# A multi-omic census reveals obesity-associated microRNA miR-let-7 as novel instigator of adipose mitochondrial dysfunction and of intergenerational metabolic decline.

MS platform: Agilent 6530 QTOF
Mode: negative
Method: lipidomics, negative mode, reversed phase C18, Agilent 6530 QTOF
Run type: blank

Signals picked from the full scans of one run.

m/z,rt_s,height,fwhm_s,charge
374.996,266,1.9e3,38,-
311.297,267,4.6e3,7,1
101.005,270,2.8e3,105,-
309.177,272,2.5e3,206,-
465.310,273,2.0e3,19,-
519.371,274,6.5e3,5,1
225.008,275,2.1e3,5,-
341.113,275,2.3e3,110,-
225.006,280,2.4e3,16,-
309.180,283,2.0e3,3,-
915.599,283,5.8e3,5,1
561.378,285,2.6e3,6,1
479.376,285,1.9e4,5,1
422.139,287,1.8e3,23,-
233.032,290,2.0e3,98,-
507.369,291,2.6e3,5,1
425.364,292,2.2e3,32,1
575.432,295,2.2e3,8,-
376.104,297,2.0e3,57,-
409.313,302,2.8e3,20,1
389.293,303,2.6e3,204,-
225.006,304,2.4e3,9,-
339.329,313,3.4e3,19,-
565.445,314,1.8e3,11,-
239.098,314,2.8e3,5,1
197.965,314,2.3e3,17,-
358.999,316,2.3e3,142,-
197.966,318,2.4e3,116,-
400.148,320,2.5e3,188,-
577.449,320,1.9e3,7,1
130.947,323,1.9e3,165,-
655.423,325,3.4e3,6,1
341.113,325,1.9e3,48,-
565.449,325,2.9e3,13,1
637.469,327,4.1e3,5,1
341.116,328,1.8e3,5,-
422.136,330,2.2e3,59,-
353.344,335,2.6e3,20,-
225.006,337,2.6e3,18,-
239.098,338,3.4e3,94,-
